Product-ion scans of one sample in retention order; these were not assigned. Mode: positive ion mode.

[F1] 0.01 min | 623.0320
289.931;6%
331.944;9%
351.950;6%
393.962;18%
413.971;11%
415.966;10%
455.982;16%
457.978;4%
475.990;17%
477.985;31%
540.003;84%
541.007;10%
558.015;26%
623.031;100%

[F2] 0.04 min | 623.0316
289.930;5%
331.943;8%
351.951;6%
393.963;17%
413.971;13%
415.965;11%
455.983;16%
457.979;6%
475.989;17%
477.984;32%
540.003;85%
541.007;9%
558.015;29%
623.032;100%

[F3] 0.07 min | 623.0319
289.931;6%
331.942;11%
351.951;8%
393.964;18%
413.971;14%
415.965;13%
455.982;16%
457.978;6%
475.988;19%
477.985;35%
540.003;89%
541.006;11%
558.015;28%
623.032;100%

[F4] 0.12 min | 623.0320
289.931;6%
331.944;10%
351.950;8%
393.963;17%
413.971;13%
415.965;11%
455.982;15%
457.979;5%
475.989;19%
477.985;30%
540.004;83%
541.007;9%
558.014;27%
623.032;100%

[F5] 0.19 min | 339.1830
138.946;9%
154.943;8%
162.970;12%
182.941;43%
183.942;12%
184.938;9%
190.967;19%
200.953;42%
201.955;11%
202.951;11%
218.965;100%
219.966;27%
220.964;24%
278.973;7%

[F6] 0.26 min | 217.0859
84.926;9%
97.959;6%
98.944;6%
115.971;4%
130.973;5%
133.007;7%
135.976;4%
139.046;41%
151.048;43%
153.985;5%
154.951;4%
158.908;5%
172.962;6%
217.086;100%

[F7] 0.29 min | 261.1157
121.937;1%
151.048;23%
152.049;2%
163.049;3%
165.065;48%
166.066;3%
195.078;3%
259.100;1%
261.116;100%

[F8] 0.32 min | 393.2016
114.063;1%
130.131;6%
131.133;1%
139.046;1%
148.996;3%
151.050;1%
163.052;1%
175.012;1%
201.023;1%
205.017;1%
209.056;1%
243.036;1%
391.187;18%
393.202;100%

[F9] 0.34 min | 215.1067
83.015;19%
91.020;19%
95.017;12%
107.054;10%
109.034;15%
123.054;10%
133.980;35%
135.054;10%
139.045;34%
151.048;19%
151.994;13%
159.025;12%
189.056;16%
215.106;100%

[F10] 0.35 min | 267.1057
123.014;18%
123.051;10%
133.074;11%
135.053;12%
163.050;23%
172.110;13%
179.082;31%
191.044;16%
203.082;23%
209.059;100%
210.059;14%
249.096;14%
265.101;13%
267.106;67%

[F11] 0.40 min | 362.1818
89.027;5%
130.133;4%
133.061;4%
139.050;5%
151.049;5%
163.049;6%
195.080;5%
229.060;4%
231.039;5%
249.049;4%
255.035;4%
283.137;5%
360.129;4%
362.182;100%

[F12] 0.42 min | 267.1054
87.987;21%
98.038;4%
98.944;4%
107.056;4%
123.052;8%
139.047;4%
145.076;5%
156.993;4%
161.047;5%
163.049;7%
165.065;100%
177.068;4%
265.089;6%
267.106;26%

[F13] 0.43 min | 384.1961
133.059;4%
139.052;3%
165.043;2%
173.056;3%
195.078;4%
225.113;2%
237.032;2%
252.110;2%
323.108;2%
325.152;2%
381.180;2%
381.692;3%
382.181;6%
384.196;100%

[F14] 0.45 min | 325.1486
105.039;13%
110.066;11%
119.058;15%
130.131;15%
133.074;12%
151.047;12%
161.072;16%
179.083;17%
265.087;19%
267.104;14%
283.047;32%
307.149;11%
323.136;51%
325.149;100%

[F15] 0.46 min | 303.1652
163.049;11%
165.065;100%
166.067;6%
195.078;11%

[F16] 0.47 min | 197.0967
79.019;12%
91.021;57%
93.037;14%
105.039;82%
107.055;42%
109.071;8%
117.041;10%
119.056;14%
131.058;13%
133.074;100%
135.089;11%
146.047;11%
161.072;22%
179.084;28%

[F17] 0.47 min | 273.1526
78.986;1%
123.052;1%
133.073;1%
135.091;1%
161.073;1%
163.049;1%
165.064;13%
166.067;1%
179.086;2%
195.079;1%
197.095;1%
255.143;2%
271.137;11%
273.152;100%

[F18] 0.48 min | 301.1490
133.074;5%
161.072;3%
163.049;71%
164.050;4%
165.065;100%
166.067;5%
177.034;2%
177.066;8%
195.078;12%
271.136;3%

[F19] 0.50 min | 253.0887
91.021;8%
93.037;8%
105.039;12%
137.068;8%
149.003;15%
149.072;8%
152.036;10%
178.033;8%
193.062;55%
195.043;20%
195.078;9%
251.030;9%
251.111;23%
253.089;100%

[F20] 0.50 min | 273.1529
97.032;2%
121.039;3%
123.053;3%
151.049;2%
163.053;3%
165.065;74%
166.067;7%
177.069;3%
179.084;4%
193.065;10%
195.079;6%
255.141;3%
271.137;15%
273.152;100%

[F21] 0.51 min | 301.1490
105.038;2%
123.050;3%
136.037;2%
151.048;2%
163.049;92%
164.050;5%
165.065;100%
166.066;6%
177.033;4%
177.066;12%
195.079;12%
223.075;4%
271.137;6%

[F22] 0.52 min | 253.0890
119.058;4%
123.050;4%
133.074;4%
137.069;3%
149.004;100%
150.005;5%
159.053;3%
163.009;14%
178.033;28%
179.040;5%
193.063;30%
195.079;5%
251.110;16%
253.090;32%

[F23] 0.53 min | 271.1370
84.926;6%
107.055;4%
121.072;4%
123.052;6%
139.051;4%
151.049;7%
163.047;4%
165.065;100%
166.068;5%
193.062;18%
195.078;4%
209.094;4%
269.119;4%
271.135;9%

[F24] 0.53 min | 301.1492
105.040;3%
130.131;4%
151.047;3%
161.073;3%
163.049;100%
164.050;6%
165.065;73%
166.068;6%
177.066;13%
182.129;3%
195.079;7%
209.095;3%
223.073;9%
271.138;6%

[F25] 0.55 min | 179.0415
105.039;3%
107.971;4%
108.980;7%
133.074;3%
134.987;45%
135.994;100%
136.997;7%
149.975;12%
150.981;3%
163.009;16%
164.016;77%
165.019;8%
177.024;4%
179.042;91%

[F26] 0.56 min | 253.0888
105.039;3%
135.995;4%
149.004;100%
150.009;3%
163.008;18%
165.955;3%
178.033;29%
179.040;6%
179.085;4%
193.059;2%
197.097;3%
229.074;3%
251.110;3%
253.088;4%

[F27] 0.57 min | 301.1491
105.040;5%
133.073;11%
151.052;4%
161.072;4%
163.049;100%
164.053;8%
165.065;42%
166.068;3%
177.065;10%
195.080;6%
223.076;3%
225.092;4%
227.039;3%
271.142;4%

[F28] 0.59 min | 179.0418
91.021;12%
105.039;13%
107.972;8%
108.979;6%
133.075;10%
134.986;51%
135.994;100%
136.998;6%
149.976;15%
161.072;6%
163.008;13%
164.016;77%
165.018;10%
179.041;97%

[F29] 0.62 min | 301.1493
104.901;24%
140.012;4%
158.024;6%
163.049;100%
165.065;32%
177.065;12%
194.052;6%
195.077;4%
212.075;5%
229.057;4%
230.091;6%
260.047;11%
278.060;12%
296.072;5%

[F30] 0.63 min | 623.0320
289.930;7%
331.944;11%
351.950;9%
393.962;18%
413.969;12%
415.965;12%
455.983;18%
457.978;7%
475.989;21%
477.985;37%
540.004;89%
541.007;10%
558.015;31%
623.031;100%

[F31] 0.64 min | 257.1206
95.054;14%
105.038;13%
121.074;15%
123.053;16%
130.973;16%
134.928;16%
137.069;14%
149.003;100%
161.071;13%
163.009;12%
165.954;15%
178.034;18%
182.063;14%
257.121;91%

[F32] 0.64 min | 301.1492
104.901;11%
151.048;4%
158.025;5%
163.049;100%
164.052;9%
165.065;30%
176.038;5%
177.066;13%
194.050;5%
195.079;5%
230.089;5%
260.049;5%
278.060;10%
296.071;6%

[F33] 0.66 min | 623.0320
289.930;4%
331.944;9%
351.950;7%
393.963;18%
413.971;9%
415.967;11%
455.983;15%
457.977;5%
475.990;17%
477.985;29%
540.004;88%
541.006;10%
558.015;26%
623.032;100%

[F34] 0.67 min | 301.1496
104.901;7%
105.040;3%
151.049;3%
163.049;100%
164.051;5%
165.065;27%
176.036;3%
177.067;14%
180.963;4%
195.077;8%
230.090;4%
278.058;7%
296.071;4%
301.150;10%

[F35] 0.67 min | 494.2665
133.061;5%
177.036;3%
237.094;3%
243.051;3%
251.077;3%
251.113;3%
263.109;3%
265.128;6%
293.121;5%
297.114;3%
491.254;7%
491.760;4%
492.271;9%
494.266;100%

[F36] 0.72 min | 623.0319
289.929;5%
331.943;9%
351.950;7%
393.964;19%
413.969;13%
415.965;10%
455.983;15%
457.976;6%
475.990;17%
477.985;30%
540.004;85%
541.007;9%
558.015;27%
623.031;100%

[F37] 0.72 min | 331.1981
163.049;50%
164.053;2%
165.064;5%
177.066;7%
195.077;3%
209.096;1%
225.090;1%
239.109;2%
329.182;1%
331.198;100%

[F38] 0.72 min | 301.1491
93.038;2%
107.054;2%
151.048;6%
158.023;2%
162.949;5%
163.049;100%
164.050;6%
165.065;22%
177.066;13%
194.045;2%
209.096;3%
239.108;2%
278.054;2%
301.150;16%

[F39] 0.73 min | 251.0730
106.036;9%
119.058;9%
133.073;9%
149.004;16%
149.033;14%
151.047;45%
153.062;19%
163.051;10%
165.065;100%
166.063;11%
175.054;9%
177.067;14%
195.079;24%
251.074;12%

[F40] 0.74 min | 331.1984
163.049;57%
164.052;3%
165.065;5%
177.065;7%
195.078;3%
207.080;1%
225.091;2%
239.109;2%
329.181;4%
331.198;100%

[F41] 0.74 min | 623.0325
289.929;4%
331.943;8%
351.950;5%
393.964;16%
413.971;10%
415.966;11%
455.983;14%
457.979;5%
475.989;17%
477.985;28%
540.004;78%
541.007;8%
558.014;26%
623.031;100%

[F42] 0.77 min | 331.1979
163.049;100%
164.051;6%
165.064;8%
177.066;12%
195.078;5%
207.078;2%
209.096;3%
225.090;3%
239.108;3%
329.182;20%
331.198;78%

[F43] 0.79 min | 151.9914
65.001;4%
80.015;16%
90.001;8%
91.008;7%
92.016;8%
95.970;3%
96.978;8%
108.980;27%
119.007;36%
120.010;4%
123.993;49%
124.996;4%
133.978;8%
151.991;100%

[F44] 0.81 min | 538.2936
223.046;1%
262.981;4%
267.103;2%
277.125;2%
281.122;2%
282.060;3%
284.995;2%
295.138;3%
355.059;1%
356.060;1%
369.175;4%
535.285;2%
535.782;3%
538.294;100%

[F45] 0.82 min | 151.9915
65.001;5%
80.014;27%
90.001;11%
91.007;9%
92.016;14%
95.971;3%
96.979;8%
108.980;35%
109.982;3%
119.007;48%
123.993;50%
124.996;4%
133.978;11%
151.991;100%

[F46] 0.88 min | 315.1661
91.021;5%
119.056;5%
123.052;4%
147.057;4%
151.051;4%
157.076;5%
163.049;100%
164.051;6%
165.066;4%
169.076;3%
177.066;45%
178.070;7%
207.077;4%
209.094;11%

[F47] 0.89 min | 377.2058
163.049;36%
164.054;2%
177.066;100%
178.068;9%
207.079;41%
208.082;2%
239.109;6%
253.126;4%
269.118;2%
283.138;2%

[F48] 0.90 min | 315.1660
91.021;8%
105.039;11%
107.053;8%
119.056;11%
145.077;11%
161.074;10%
162.951;14%
163.048;100%
164.049;8%
177.066;57%
178.069;9%
181.078;11%
207.082;10%
209.095;13%

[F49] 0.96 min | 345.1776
107.056;5%
159.055;5%
163.048;100%
165.102;4%
177.066;86%
178.065;6%
187.089;4%
193.101;4%
206.913;4%
207.082;11%
209.094;4%
239.086;5%
243.075;3%
329.176;7%

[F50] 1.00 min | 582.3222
154.966;2%
261.002;2%
275.111;2%
292.978;3%
307.142;2%
309.151;2%
311.135;4%
313.161;2%
339.205;1%
448.003;2%
579.273;2%
579.310;2%
579.821;2%
582.321;100%

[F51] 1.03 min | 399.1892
115.928;9%
123.052;6%
148.990;6%
163.051;23%
209.097;9%
239.106;9%
241.058;10%
247.068;6%
277.080;10%
337.149;100%
338.150;11%
339.158;15%
369.179;9%
397.203;6%

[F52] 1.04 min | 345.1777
163.049;100%
164.051;6%
177.066;60%
178.069;6%
179.083;3%
207.079;13%
209.100;4%
217.089;3%
239.108;3%
263.046;3%
265.126;3%
297.060;4%
298.064;7%
345.177;3%

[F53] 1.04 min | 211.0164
87.988;10%
107.972;4%
121.978;3%
134.987;5%
135.995;7%
149.004;100%
150.006;9%
163.009;18%
164.017;8%
165.955;16%
178.034;32%
179.042;68%
180.043;3%
211.016;35%

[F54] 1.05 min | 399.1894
115.929;7%
133.940;7%
136.946;7%
163.050;35%
173.034;7%
222.084;7%
277.077;7%
287.935;8%
294.127;7%
305.120;7%
321.119;7%
337.148;100%
338.157;11%
399.189;22%

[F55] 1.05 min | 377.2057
163.049;100%
164.051;6%
177.066;61%
178.069;4%
207.079;22%
209.096;8%
239.108;12%
283.137;2%

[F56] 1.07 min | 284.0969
98.943;9%
100.043;2%
107.058;4%
113.992;4%
116.956;8%
124.008;5%
152.979;3%
157.987;3%
159.093;3%
166.024;100%
167.027;6%
177.067;7%
184.037;11%
228.030;14%

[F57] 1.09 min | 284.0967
98.943;20%
113.993;4%
116.956;7%
124.009;4%
134.970;4%
139.977;2%
157.986;2%
163.050;3%
166.024;100%
167.028;5%
176.000;4%
177.067;3%
184.036;20%
228.031;14%

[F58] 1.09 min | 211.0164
84.926;3%
87.988;8%
107.972;3%
134.987;4%
135.993;6%
149.004;100%
150.007;8%
163.008;17%
164.017;8%
165.954;15%
178.034;20%
179.041;56%
180.043;4%
211.017;29%

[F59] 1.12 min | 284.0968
98.943;20%
116.960;6%
135.089;5%
139.975;5%
145.074;5%
157.987;5%
166.024;100%
168.004;5%
176.000;5%
177.065;18%
184.036;8%
191.036;5%
209.096;8%
228.030;11%

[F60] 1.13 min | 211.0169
84.924;5%
87.988;16%
134.984;5%
135.994;9%
149.005;100%
150.007;7%
151.001;6%
163.010;24%
164.015;9%
165.954;15%
167.971;8%
178.034;21%
179.041;60%
211.016;39%

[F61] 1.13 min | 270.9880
72.009;20%
87.988;100%
91.020;5%
105.038;6%
119.965;6%
123.051;8%
131.058;7%
153.028;8%
165.064;5%
165.954;12%
166.961;10%
177.066;13%
195.081;11%
261.085;5%

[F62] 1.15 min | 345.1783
147.092;3%
163.049;36%
175.050;2%
177.066;35%
181.055;5%
207.076;4%
247.069;3%
259.082;2%
261.976;42%
262.980;3%
276.963;3%
293.969;4%
342.899;100%
345.180;4%

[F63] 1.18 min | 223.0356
72.008;100%
73.011;7%
84.926;15%
98.944;5%
102.938;6%
119.056;5%
120.049;4%
142.964;6%
145.954;9%
149.975;9%
160.978;22%
162.921;5%
162.951;7%
190.980;5%

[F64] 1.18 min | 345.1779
121.070;4%
163.047;54%
177.066;67%
178.066;8%
181.056;5%
185.111;5%
188.894;5%
207.077;5%
215.123;5%
261.977;31%
291.139;5%
293.975;5%
342.898;100%
345.179;13%

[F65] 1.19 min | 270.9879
72.009;38%
87.988;100%
89.979;7%
123.052;6%
130.973;8%
144.991;8%
152.919;6%
163.047;7%
165.064;18%
165.953;13%
166.963;15%
167.085;8%
177.066;17%
211.047;8%

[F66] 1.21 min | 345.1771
123.090;9%
151.050;8%
163.048;70%
164.052;11%
177.066;100%
178.067;8%
201.031;7%
205.957;7%
207.079;16%
253.118;10%
259.072;7%
261.085;8%
261.976;21%
342.899;82%

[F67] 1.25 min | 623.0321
289.930;7%
290.914;5%
331.943;10%
351.951;8%
393.962;18%
413.970;12%
415.967;11%
455.983;18%
475.990;18%
477.985;32%
540.004;84%
541.005;9%
558.016;27%
623.031;100%

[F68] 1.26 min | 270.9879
72.007;61%
87.988;100%
105.037;9%
123.051;11%
130.972;8%
144.991;9%
151.050;11%
163.004;11%
163.047;9%
165.067;12%
165.956;14%
166.964;15%
169.968;7%
170.933;9%

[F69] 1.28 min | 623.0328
289.931;6%
331.944;13%
351.950;9%
393.964;20%
413.971;11%
415.966;12%
455.982;19%
457.980;6%
475.989;20%
477.985;36%
540.004;91%
541.007;11%
558.015;31%
623.032;100%

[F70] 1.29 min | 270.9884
72.007;34%
72.961;9%
87.987;100%
95.052;7%
109.069;6%
119.057;5%
123.049;8%
130.976;9%
163.007;6%
165.955;18%
166.978;6%
170.933;5%
177.067;10%
226.951;5%

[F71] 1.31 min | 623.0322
289.930;5%
331.943;10%
351.951;8%
393.963;18%
413.971;12%
415.966;12%
455.983;17%
457.979;6%
475.990;20%
477.986;32%
540.004;96%
541.007;10%
558.015;30%
623.033;100%

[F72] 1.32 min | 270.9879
72.008;27%
72.960;5%
73.014;5%
87.987;100%
93.037;7%
100.958;7%
119.964;16%
133.076;6%
152.920;12%
153.064;5%
163.053;7%
165.066;7%
166.958;9%
177.067;8%

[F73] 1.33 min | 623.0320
289.931;5%
331.943;9%
351.951;7%
353.948;5%
393.963;18%
413.971;10%
415.966;11%
455.982;17%
475.988;16%
477.985;34%
540.004;78%
541.006;11%
558.014;26%
623.032;100%

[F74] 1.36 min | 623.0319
289.930;6%
331.943;10%
351.952;8%
393.963;20%
413.970;12%
415.966;12%
455.982;15%
457.980;5%
475.990;20%
477.985;30%
540.004;83%
541.007;9%
558.015;27%
623.032;100%

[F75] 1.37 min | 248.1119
91.021;19%
103.023;11%
105.038;6%
115.025;3%
120.052;100%
121.056;12%
128.035;11%
131.059;3%
143.060;8%
153.868;3%
159.059;4%
160.088;6%
171.883;4%
188.086;5%

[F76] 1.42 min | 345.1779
84.928;6%
107.056;8%
114.061;29%
148.985;5%
163.048;49%
164.054;7%
177.066;100%
178.067;6%
197.088;6%
207.078;10%
286.118;14%
304.127;10%
343.147;8%
345.177;17%

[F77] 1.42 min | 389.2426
136.947;6%
137.949;1%
143.059;1%
148.999;6%
154.961;4%
163.052;1%
165.065;1%
172.976;1%
234.116;1%
311.939;1%
330.930;1%
387.169;1%
387.227;15%
389.243;100%

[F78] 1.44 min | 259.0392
72.009;62%
78.984;6%
100.044;100%
101.046;8%
117.040;6%
134.929;26%
138.983;6%
152.944;5%
155.029;6%
158.954;17%
164.958;7%
186.986;12%
216.055;8%
259.039;52%

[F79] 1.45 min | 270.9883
72.008;34%
87.988;100%
119.966;6%
133.074;5%
135.054;5%
137.900;6%
157.076;5%
163.049;10%
165.066;5%
165.954;14%
166.960;5%
167.090;5%
177.065;5%
224.898;5%

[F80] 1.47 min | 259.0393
72.007;66%
100.044;100%
101.049;7%
134.928;24%
149.004;5%
151.000;5%
152.942;5%
155.029;5%
158.954;24%
166.999;4%
170.933;5%
178.922;6%
186.990;20%
259.039;61%

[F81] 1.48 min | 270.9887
72.008;42%
81.035;6%
84.924;5%
87.988;100%
107.054;8%
119.966;16%
148.983;8%
156.994;5%
163.050;11%
165.953;23%
168.958;7%
173.113;6%
177.062;7%
224.070;6%

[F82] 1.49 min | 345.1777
123.051;9%
140.970;3%
147.091;4%
163.049;52%
164.047;8%
174.066;4%
177.066;100%
178.067;8%
188.899;5%
207.078;16%
260.964;4%
271.073;3%
287.114;6%
343.160;5%

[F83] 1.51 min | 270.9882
72.009;32%
87.988;100%
89.988;8%
107.055;6%
111.048;6%
119.965;10%
152.918;6%
163.003;8%
163.048;7%
165.066;21%
165.954;27%
166.966;10%
177.064;12%
195.081;9%

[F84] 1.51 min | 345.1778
123.053;8%
151.052;9%
163.050;59%
164.053;6%
177.066;100%
178.068;15%
185.023;5%
188.896;9%
193.102;5%
206.913;6%
207.077;17%
221.036;5%
237.072;5%
247.064;6%

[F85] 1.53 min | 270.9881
72.007;24%
87.988;100%
119.964;9%
145.075;5%
148.983;5%
151.048;12%
163.005;5%
163.048;10%
165.063;25%
166.960;11%
175.090;6%
177.067;13%
192.893;5%
193.057;5%

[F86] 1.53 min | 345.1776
109.034;5%
134.931;5%
136.953;6%
159.092;5%
162.898;5%
163.050;60%
164.050;8%
177.067;100%
178.068;8%
188.898;5%
207.079;12%
233.064;6%
237.055;4%
329.131;4%

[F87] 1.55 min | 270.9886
72.008;52%
84.925;6%
87.989;100%
95.054;10%
107.054;5%
119.963;7%
130.975;6%
136.947;4%
151.048;7%
163.048;15%
165.064;32%
165.955;8%
166.962;16%
177.068;5%

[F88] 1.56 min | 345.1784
121.035;5%
121.073;6%
147.091;5%
157.072;6%
163.047;47%
164.050;6%
177.065;100%
178.065;12%
180.962;7%
189.074;5%
207.079;7%
261.101;5%
285.090;5%
343.134;6%

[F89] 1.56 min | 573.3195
163.050;4%
165.065;10%
177.066;64%
178.068;6%
195.079;10%
207.080;100%
208.082;12%
227.105;2%
239.106;7%
253.123;6%
259.040;3%
283.137;63%
284.141;10%
315.169;2%

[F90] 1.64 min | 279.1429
91.021;7%
123.015;16%
133.072;7%
163.050;57%
164.053;7%
181.058;8%
203.084;20%
207.957;7%
221.096;69%
222.098;8%
223.110;6%
261.134;22%
261.981;9%
279.142;100%

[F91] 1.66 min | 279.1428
84.925;10%
123.013;8%
140.995;5%
148.997;8%
163.049;38%
164.051;5%
165.063;7%
179.081;6%
203.085;24%
221.096;97%
222.101;6%
261.128;19%
277.001;5%
279.142;100%

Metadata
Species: Cyanobacteria
Acquired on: maXis
Method: C18 reversed phase, ESI, maXis Q-TOF
Title: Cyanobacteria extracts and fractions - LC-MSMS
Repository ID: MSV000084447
